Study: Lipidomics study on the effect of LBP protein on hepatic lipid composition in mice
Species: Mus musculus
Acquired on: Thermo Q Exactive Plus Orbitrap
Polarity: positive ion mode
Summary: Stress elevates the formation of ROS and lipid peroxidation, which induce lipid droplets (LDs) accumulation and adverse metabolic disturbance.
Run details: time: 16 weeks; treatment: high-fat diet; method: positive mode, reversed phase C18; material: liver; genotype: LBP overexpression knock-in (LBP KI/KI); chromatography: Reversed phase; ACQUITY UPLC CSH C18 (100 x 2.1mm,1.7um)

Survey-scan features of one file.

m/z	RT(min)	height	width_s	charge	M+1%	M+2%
379.0154	0.39	1.7e5	8	-	-	-
513.8454	0.39	1.4e5	6	-	-	-
554.8733	0.39	8.9e4	8	-	-	-
228.1063	0.73	1.3e5	7	-	-	-
258.0990	0.80	1.3e5	10	-	-	-
239.2259	0.89	1.4e6	5	-	-	-
362.0872	0.91	1.6e6	5	-	-	-
364.1226	0.91	1.6e6	5	-	-	-
523.0501	0.91	1.0e6	5	-	-	-
247.0587	0.91	7.0e5	7	-	-	-
453.1244	0.91	6.6e5	7	-	-	-
431.1424	0.91	5.7e5	9	-	-	-
512.1045	0.91	4.6e5	6	-	-	-
613.2850	0.91	3.8e5	5	-	-	-
334.1119	0.91	3.6e5	7	-	-	-
359.2049	0.93	2.2e6	6	-	-	-
469.0985	0.93	1.7e6	6	1	21	-
417.2470	0.93	1.7e6	5	-	-	-
211.0697	0.93	1.1e6	5	-	-	-
380.0968	0.93	9.4e5	7	-	-	-
435.9908	0.93	9.2e5	6	-	-	-
398.0345	0.93	7.6e5	6	-	-	-
227.0435	0.93	7.3e5	5	-	-	-
400.1592	0.93	7.0e5	5	-	-	-
413.1252	0.93	6.9e5	6	-	-	-
539.0242	0.93	6.2e5	5	-	-	-
235.0797	0.93	5.9e5	6	-	-	-
422.1071	0.93	5.2e5	9	-	-	-
251.0375	0.93	5.1e5	6	-	-	-
360.1511	0.93	5.1e5	9	-	-	-
512.1606	0.93	5.0e5	5	-	-	-
528.0783	0.93	4.8e5	6	-	-	-
277.0903	0.93	4.8e5	6	-	-	-
316.9834	0.93	4.6e5	10	-	-	-
350.0860	0.93	4.1e5	10	-	-	-
300.1457	0.93	4.1e5	10	-	-	-
284.1004	0.93	4.1e5	6	-	-	-
264.1450	0.93	3.9e5	7	-	-	-
564.3607	0.93	3.8e5	9	-	-	-
306.0821	0.93	3.7e5	6	-	-	-
204.0875	0.93	3.5e5	10	-	-	-
270.0651	0.93	3.4e5	10	-	-	-
262.1293	0.93	3.4e5	7	-	-	-
274.0905	0.93	3.4e5	9	-	-	-
385.1298	0.93	3.3e5	9	-	-	-
263.0746	0.93	3.3e5	5	-	-	-
351.0697	0.93	3.2e5	10	-	-	-
437.9874	0.93	3.1e5	5	-	-	-
205.0690	0.93	3.1e5	9	-	-	-
245.0756	0.93	3.0e5	6	-	-	-
561.0053	0.93	3.0e5	6	-	-	-
608.3868	0.93	3.0e5	6	-	-	-
390.1634	0.93	3.0e5	5	-	-	-
357.2144	0.93	3.0e5	9	-	-	-
537.1699	0.93	2.8e5	10	-	-	-
383.0785	0.93	2.7e5	9	-	-	-
248.1137	0.93	2.6e5	5	-	-	-
252.1097	0.93	2.5e5	5	-	-	-
371.1146	0.93	2.2e5	11	-	-	-
534.1571	0.93	2.1e5	5	-	-	-
672.4103	0.93	1.9e5	5	-	-	-
345.1276	0.93	1.6e5	6	-	-	-
443.0840	0.95	2.6e6	5	-	-	-
288.1452	0.95	2.5e6	15	1	12	-
306.1560	0.95	2.5e6	7	-	-	-
242.1008	0.95	1.7e6	5	-	-	-
261.1454	0.95	1.7e6	6	-	-	-
322.0558	0.95	1.5e6	7	-	-	-
276.1452	0.95	1.4e6	14	1	13	-
289.0341	0.95	1.3e6	6	-	-	-
310.1767	0.95	1.3e6	6	-	-	-
235.1660	0.95	1.2e6	5	-	-	-
295.0671	0.95	1.2e6	5	-	-	-
332.1715	0.95	9.9e5	18	-	-	-
457.9728	0.95	8.8e5	5	-	-	-
420.0167	0.95	8.2e5	6	-	-	-
210.1344	0.95	7.7e5	6	-	-	-
237.1814	0.95	6.7e5	6	-	-	-
232.1185	0.95	6.3e5	10	-	-	-
495.9290	0.95	6.3e5	7	-	-	-
342.1408	0.95	6.3e5	7	-	-	-
642.9257	0.95	6.1e5	5	-	-	-
262.0920	0.95	5.7e5	7	-	-	-
285.0839	0.95	5.7e5	9	-	-	-
479.9548	0.95	5.3e5	9	-	-	-
233.0640	0.95	5.3e5	7	-	-	-
314.1606	0.95	5.3e5	13	-	-	-
473.9468	0.95	5.0e5	7	-	-	-
206.1031	0.95	4.0e5	5	-	-	-
328.1376	0.95	3.9e5	5	-	-	-
432.2820	0.95	3.9e5	9	-	-	-
240.0963	0.95	3.8e5	3	-	-	-
620.9439	0.95	3.7e5	6	-	-	-
438.0684	0.95	3.6e5	7	-	-	-
454.0420	0.95	3.5e5	10	-	-	-
281.1076	0.95	3.5e5	11	-	-	-
407.2303	0.95	3.3e5	7	-	-	-
652.4146	0.95	3.1e5	7	-	-	-
261.0493	0.95	3.0e5	10	-	-	-
246.1346	0.95	2.9e5	9	-	-	-
